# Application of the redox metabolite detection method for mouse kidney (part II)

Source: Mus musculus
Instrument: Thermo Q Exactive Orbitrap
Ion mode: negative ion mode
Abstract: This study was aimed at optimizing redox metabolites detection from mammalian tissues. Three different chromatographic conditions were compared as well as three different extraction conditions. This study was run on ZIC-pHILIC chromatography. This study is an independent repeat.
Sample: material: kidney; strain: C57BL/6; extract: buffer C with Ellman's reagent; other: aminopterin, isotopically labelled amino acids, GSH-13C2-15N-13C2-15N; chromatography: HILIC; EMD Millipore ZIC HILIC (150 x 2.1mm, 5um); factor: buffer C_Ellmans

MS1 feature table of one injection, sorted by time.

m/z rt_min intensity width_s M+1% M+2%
543.043 7.71 8.0e4 9 - -
364.991 7.73 4.7e5 3 - -
306.985 7.73 4.7e5 3 - -
277.086 7.73 4.3e5 15 14 7
295.885 7.73 2.4e5 12 - -
229.986 7.73 2.1e5 4 - -
426.937 7.73 1.4e5 6 - -
267.073 7.73 1.1e5 3 - -
96.970 7.74 1.0e6 4 - -
249.034 7.74 5.7e5 31 - -
141.067 7.74 3.8e5 18 - -
182.028 7.74 3.3e5 24 - -
297.883 7.74 2.2e5 9 - -
133.014 7.74 2.0e5 37 - -
240.051 7.74 1.6e5 14 - -
455.936 7.74 1.4e5 16 27 -
380.986 7.74 1.2e5 16 - -
125.900 7.74 9.8e4 10 - -
208.007 7.74 8.9e4 21 - -
113.061 7.74 8.3e4 15 - -
359.048 7.76 4.4e5 18 - -
542.040 7.76 2.2e5 12 - -
163.017 7.76 2.4e5 13 - -
377.011 7.76 1.8e5 25 - -
159.078 7.76 1.6e5 18 - -
362.987 7.76 1.0e5 14 - -
185.007 7.76 9.7e4 18 - -
169.087 7.76 8.1e4 13 - -
256.059 7.79 3.3e5 12 3 -
186.502 7.79 2.7e5 21 - -
349.039 7.79 2.6e5 13 - -
163.018 7.79 2.4e5 7 - -
287.052 7.79 2.2e5 18 - -
247.994 7.79 1.4e5 9 - -
560.028 7.79 1.4e5 10 - -
351.141 7.79 1.1e5 11 - -
362.054 7.79 1.0e5 15 31 -
378.049 7.79 9.7e4 6 - -
266.014 7.79 9.1e4 10 - -
209.006 7.79 8.8e4 15 - -
127.040 7.79 8.3e4 6 - -
356.055 7.81 5.1e5 21 - -
174.012 7.81 3.3e5 38 - -
175.061 7.81 2.5e5 18 - -
220.983 7.81 2.5e5 12 - -
193.072 7.81 2.3e5 25 - -
116.035 7.81 2.1e5 26 - -
353.036 7.81 1.7e5 19 - -
199.000 7.81 1.1e5 15 - -
354.068 7.81 9.3e4 17 - -
178.815 7.81 8.8e4 9 - -
557.100 7.81 8.3e4 12 42 -
125.900 7.81 8.0e4 6 - -
384.115 7.83 4.1e5 18 18 -
265.011 7.83 7.0e5 30 - -
366.062 7.83 3.2e5 16 15 -
163.032 7.83 3.0e5 12 - -
266.998 7.83 2.6e5 21 - -
400.110 7.83 2.0e5 13 24 -
272.054 7.83 1.7e5 19 - -
92.928 7.83 1.2e5 20 - -
377.059 7.83 1.0e5 12 - -
185.155 7.83 8.7e4 15 - -
96.985 7.83 8.2e4 22 - -
245.007 7.83 7.8e4 4 - -
258.056 7.83 7.8e4 14 - -
266.002 7.83 7.8e4 15 - -
369.099 7.86 8.7e5 13 - -
160.991 7.86 3.7e5 22 - -
535.117 7.86 3.6e5 16 25 -
132.868 7.86 3.4e5 31 - -
324.130 7.86 3.0e5 13 - -
332.057 7.86 2.9e5 15 21 -
373.063 7.86 1.9e5 23 - -
133.087 7.86 1.2e5 108 - -
209.989 7.86 1.0e5 7 - -
357.180 7.86 8.6e4 12 - -
274.051 7.86 8.2e4 6 - -
372.178 7.86 7.8e4 6 - -
333.069 7.88 2.0e5 8 - -
102.028 7.88 1.3e5 15 - -
303.058 7.88 1.2e5 13 - -
215.033 7.88 1.1e5 12 - -
141.017 7.88 9.9e4 21 - -
238.006 7.88 9.4e4 13 - -
250.037 7.88 9.2e4 4 - -
284.268 7.88 7.9e4 4 - -
74.007 7.91 6.0e5 4 - -
160.098 7.91 3.7e5 19 16 -
201.052 7.91 2.3e5 15 - -
357.057 7.91 1.3e5 19 - -
246.109 7.91 1.2e5 11 - -
370.103 7.91 1.2e5 13 - -
325.041 7.91 1.1e5 9 - -
642.130 7.91 9.7e4 10 - -
153.992 7.91 7.8e4 15 - -
73.029 7.93 6.3e5 28 - -
308.051 7.93 4.7e5 13 - -
329.073 7.93 4.2e5 11 - -
104.007 7.93 3.1e5 19 - -
369.014 7.93 2.1e5 10 7 -
500.078 7.93 1.9e5 15 - -
74.962 7.93 1.5e5 25 - -
288.145 7.93 1.4e5 13 - -
131.035 7.93 1.3e5 114 - -
319.140 7.93 1.1e5 10 - -
242.115 7.93 1.1e5 15 - -
168.018 7.93 9.6e4 16 - -
317.136 7.93 9.5e4 4 - -
117.019 7.96 4.7e5 127 - -
336.062 7.96 3.2e5 12 - -
262.129 7.96 1.7e5 13 - -
351.074 7.96 1.5e5 14 - -
503.005 7.96 1.1e5 15 - -
403.556 7.98 6.7e5 13 - -
485.019 7.98 6.0e5 12 21 -
357.068 7.98 3.8e5 13 - -
343.052 7.98 3.7e5 20 - -
808.122 7.98 3.6e5 15 - -
299.062 7.98 2.6e5 9 - -
341.019 7.98 2.4e5 10 - -
167.045 7.98 2.2e5 10 - -
296.135 7.98 1.5e5 12 - -
404.057 7.98 1.5e5 13 - -
317.032 7.98 1.5e5 8 - -
72.993 7.98 1.3e5 9 - -
639.203 7.98 1.1e5 10 - -
102.056 7.98 9.6e4 7 - -
414.540 7.98 8.7e4 4 - -
331.088 7.98 8.2e4 4 - -
267.006 7.98 8.0e4 4 - -
352.125 7.98 7.9e4 4 - -
481.023 8.00 4.6e5 13 - -
89.024 8.01 1.0e6 29 - -
137.034 8.01 5.2e5 18 - -
158.119 8.01 4.7e5 16 - -
197.976 8.01 3.9e5 13 - -
310.067 8.01 1.7e5 15 - -
156.979 8.01 1.6e5 19 - -
238.006 8.01 1.0e5 9 - -
143.071 8.01 1.0e5 6 - -
254.698 8.03 6.4e5 12 37 -
316.976 8.03 4.6e5 16 - -
311.062 8.03 3.7e5 15 - -
476.117 8.03 2.5e5 13 - -
195.811 8.03 2.3e5 15 - -
287.124 8.03 2.2e5 9 - -
339.074 8.03 2.2e5 12 - -
187.965 8.03 2.0e5 17 - -
271.067 8.03 1.9e5 12 - -
164.039 8.03 1.8e5 10 - -
419.091 8.03 1.6e5 6 - -
248.700 8.03 1.1e5 6 - -
269.014 8.03 1.1e5 10 - -
244.023 8.03 1.1e5 7 - -
329.063 8.03 1.0e5 4 - -
482.026 8.03 1.0e5 10 - -
239.059 8.03 9.8e4 4 - -
487.016 8.03 8.5e4 3 - -
287.873 8.03 8.5e4 7 - -
241.144 8.03 8.2e4 3 - -
322.001 8.03 7.9e4 4 - -
404.557 8.03 7.8e4 9 - -
123.999 8.05 1.1e6 18 - -
142.999 8.05 7.3e5 32 - -
226.012 8.05 6.0e5 33 - -
245.114 8.05 5.6e5 13 14 -
210.983 8.05 5.2e5 26 - -
199.991 8.05 5.1e5 20 - -
308.067 8.05 4.6e5 9 - -
796.098 8.05 4.3e5 13 - -
228.951 8.05 3.5e5 16 - -
138.020 8.05 2.8e5 63 - -
229.997 8.05 2.7e5 28 - -
220.119 8.05 2.3e5 14 - -
70.556 8.05 2.0e5 13 - -
332.125 8.05 1.7e5 13 - -
480.091 8.05 1.7e5 9 - -
107.991 8.05 1.5e5 10 - -
145.051 8.05 1.5e5 34 - -
301.104 8.05 1.5e5 27 - -
313.024 8.05 1.4e5 9 - -
148.023 8.05 1.4e5 12 - -
345.068 8.05 1.2e5 7 - -
229.000 8.05 1.1e5 23 - -
511.013 8.05 1.1e5 4 - -
342.151 8.05 9.7e4 4 - -
262.153 8.05 9.1e4 4 - -
326.072 8.05 7.9e4 4 - -
334.046 8.07 9.2e5 3 - -
257.981 8.07 9.0e5 3 - -
363.038 8.07 6.2e5 23 - -
320.983 8.07 2.4e5 16 - -
365.053 8.07 1.9e5 16 - -
362.042 8.07 1.9e5 4 - -
306.985 8.07 1.7e5 6 - -
381.048 8.07 1.6e5 3 - -
340.969 8.07 1.5e5 18 - -
362.054 8.07 1.1e5 6 - -
475.010 8.07 8.8e4 12 - -
138.968 8.08 9.4e5 19 - -
154.963 8.08 9.4e5 20 - -
320.998 8.08 7.0e5 16 - -
114.476 8.08 5.9e5 15 - -
692.014 8.08 5.8e5 16 33 14
126.968 8.08 4.4e5 16 - -
213.982 8.08 3.7e5 54 - -
117.997 8.08 3.4e5 19 - -
315.057 8.08 2.5e5 13 - -
79.249 8.08 2.3e5 18 - -
192.988 8.08 1.2e5 6 - -
245.007 8.08 1.1e5 4 - -
249.025 8.08 9.4e4 7 - -
223.028 8.08 8.8e4 4 - -
437.070 8.08 8.8e4 10 - -
244.011 8.08 8.1e4 4 - -
508.005 8.08 7.9e4 3 - -
214.996 8.10 7.2e5 20 - -
157.992 8.10 3.2e5 16 - -
186.957 8.10 3.1e5 19 - -
319.999 8.10 2.1e5 9 - -
713.996 8.10 2.0e5 20 - -
372.949 8.10 1.3e5 21 - -
408.887 8.10 1.2e5 7 - -
461.014 8.10 1.2e5 9 - -
224.083 8.10 1.1e5 4 - -
374.906 8.10 8.1e4 7 - -
462.005 8.12 2.7e5 11 - -
353.053 8.12 2.0e5 15 - -
180.991 8.13 1.0e6 18 - -
317.010 8.13 9.2e5 16 - -
317.006 8.13 7.9e5 12 - -
228.000 8.13 7.1e5 33 - -
226.000 8.13 7.1e5 4 - -
157.037 8.13 5.5e5 23 - -
107.999 8.13 4.7e5 18 - -
317.016 8.13 4.0e5 16 - -
182.010 8.13 3.9e5 20 - -
678.957 8.13 3.6e5 11 22 -
108.992 8.13 3.4e5 18 - -
289.037 8.13 3.2e5 7 - -
507.002 8.13 3.1e5 16 - -
216.993 8.13 3.0e5 19 - -
140.984 8.13 3.0e5 15 - -
239.004 8.13 2.6e5 14 - -
309.916 8.13 2.3e5 16 - -
70.557 8.13 2.1e5 7 - -
381.031 8.13 2.0e5 24 - -
228.009 8.13 1.9e5 31 - -
151.994 8.13 1.7e5 12 - -
368.158 8.13 1.7e5 10 - -
372.911 8.13 1.6e5 18 - -
391.033 8.13 1.5e5 13 - -
334.058 8.13 1.4e5 12 - -
323.079 8.13 1.4e5 15 - -
548.953 8.13 1.0e5 6 - -
376.958 8.13 1.0e5 7 - -
672.944 8.13 9.6e4 15 - -
285.878 8.13 9.4e4 6 - -
253.093 8.13 9.3e4 4 - -
288.041 8.13 9.2e4 8 - -
246.118 8.13 8.7e4 4 - -
238.007 8.13 8.5e4 4 - -
389.066 8.13 8.4e4 7 - -
390.049 8.13 8.1e4 6 - -
273.959 8.13 7.8e4 4 - -
509.018 8.15 9.0e5 15 21 -
563.042 8.15 7.9e5 9 26 9
108.004 8.15 6.6e5 18 - -
341.147 8.15 5.9e5 16 - -
463.012 8.15 3.0e5 11 - -
658.969 8.15 2.7e5 11 - -
233.155 8.15 2.6e5 34 - -
110.991 8.15 2.1e5 15 - -
354.947 8.15 1.5e5 15 - -
316.960 8.15 1.3e5 10 - -
355.125 8.15 1.1e5 12 - -
322.994 8.15 1.0e5 6 - -
316.068 8.15 9.0e4 7 - -
566.040 8.15 8.9e4 6 - -
259.130 8.15 8.8e4 19 - -
546.958 8.17 6.4e5 15 24 -
339.977 8.17 2.3e5 20 - -
115.004 8.18 8.6e5 25 - -
657.976 8.18 3.2e5 13 - -
196.984 8.18 2.1e5 172 - -
323.043 8.18 1.9e5 6 - -
134.865 8.18 1.2e5 12 - -
491.007 8.18 1.2e5 9 - -
244.998 8.18 9.1e4 7 - -
300.039 8.18 8.4e4 7 - -
297.153 8.18 8.1e4 7 - -
182.988 8.20 3.0e5 19 - -
325.095 8.20 2.9e5 13 - -
145.020 8.20 2.3e5 9 - -
158.127 8.20 1.5e5 40 - -
145.051 8.20 1.4e5 38 - -
396.932 8.20 1.3e5 13 - -
312.994 8.20 9.4e4 4 - -
464.016 8.20 8.6e4 4 - -
339.200 8.20 8.6e4 11 - -
585.024 8.20 8.1e4 10 - -
324.099 8.20 8.1e4 12 - -
371.066 8.20 7.9e4 3 - -
250.145 8.20 7.8e4 37 - -
391.065 8.22 1.1e5 12 - -
420.965 8.22 8.2e4 15 - -
437.026 8.22 2.6e5 13 - -
386.140 8.22 1.4e5 8 - -
102.056 8.22 1.1e5 38 - -
94.993 8.22 1.0e5 6 - -
282.252 8.22 1.0e5 5 - -
112.999 8.22 9.7e4 13 - -
335.026 8.22 8.6e4 13 - -
223.134 8.22 8.0e4 4 - -
291.036 8.25 7.0e5 13 13 -
274.130 8.25 2.4e5 11 - -
250.980 8.25 2.1e5 13 - -
312.168 8.25 1.1e5 11 - -
378.966 8.25 1.0e5 12 - -
317.032 8.25 9.9e4 3 - -
257.078 8.25 8.9e4 7 - -
372.971 8.25 8.7e4 8 - -
169.992 8.25 8.6e4 18 - -
157.051 8.25 8.6e4 6 - -
98.490 8.25 8.0e4 10 - -
531.000 8.27 9.0e4 16 11 -
161.009 8.27 8.1e5 46 - -
90.971 8.27 3.4e5 41 - -
123.902 8.27 3.2e5 63 - -
160.025 8.27 2.0e5 21 - -
353.090 8.27 1.5e5 12 - -
219.045 8.27 8.5e4 15 - -
371.047 8.29 1.7e5 22 - -
139.985 8.30 1.1e6 4 - -
144.006 8.30 7.6e5 25 - -
381.085 8.30 3.0e5 13 - -
134.047 8.30 2.9e5 16 - -
145.020 8.30 2.7e5 6 - -
151.040 8.30 2.6e5 52 - -
297.883 8.30 2.4e5 24 - -
290.990 8.30 1.8e5 21 - -
273.109 8.30 1.7e5 13 - -
336.057 8.30 1.3e5 14 - -
229.000 8.30 1.1e5 3 - -
222.991 8.30 1.1e5 15 - -
163.062 8.30 9.6e4 38 - -
307.031 8.30 8.9e4 11 - -
183.103 8.30 8.1e4 15 - -
227.071 8.30 7.9e4 9 - -
372.124 8.32 3.7e5 12 - -
88.040 8.32 3.2e5 22 - -
217.048 8.32 3.2e5 19 - -
338.045 8.32 2.0e5 14 28 -
154.015 8.32 2.0e5 22 - -
594.063 8.32 1.4e5 12 - -
404.023 8.32 1.4e5 15 - -
303.120 8.32 1.1e5 7 - -
167.021 8.32 1.1e5 10 - -
457.983 8.32 1.0e5 10 - -
118.041 8.32 9.8e4 6 - -
125.900 8.32 9.3e4 9 - -
208.010 8.32 8.7e4 9 - -
383.976 8.32 8.3e4 15 - -
116.983 8.32 8.2e4 16 - -
380.089 8.35 1.1e5 11 - -
294.993 8.37 1.1e5 25 - -
319.031 8.39 4.1e5 20 - -
381.981 8.40 1.0e6 30 17 -
295.885 8.40 2.8e5 27 - -
172.958 8.40 2.5e5 38 - -
203.054 8.40 2.3e5 12 - -
122.968 8.40 1.5e5 21 - -
116.960 8.40 1.5e5 43 - -
353.036 8.40 1.3e5 19 - -
170.018 8.40 1.2e5 16 - -
315.396 8.40 1.1e5 10 53 -
285.045 8.40 8.6e4 10 - -
353.010 8.40 8.1e4 10 - -
245.007 8.40 8.1e4 9 - -
288.120 8.42 4.4e5 12 13 -
320.092 8.42 2.8e5 13 13 -
151.004 8.42 2.6e5 7 - -
289.141 8.42 1.4e5 13 - -
166.023 8.42 1.1e5 12 - -
185.155 8.42 9.7e4 25 - -
114.020 8.42 9.0e4 24 - -
137.941 8.42 8.1e4 13 - -
364.052 8.45 1.5e5 15 - -
171.066 8.45 1.1e5 33 - -
155.108 8.45 8.6e4 19 - -
382.063 8.47 3.2e5 22 - -
99.009 8.47 9.1e5 47 - -
174.041 8.47 9.1e5 21 6 -
133.014 8.47 1.8e5 38 - -
431.143 8.47 1.6e5 12 - -
162.041 8.47 1.4e5 38 - -
143.071 8.47 1.3e5 43 - -
305.051 8.47 1.2e5 18 - -
320.063 8.47 8.7e4 7 - -
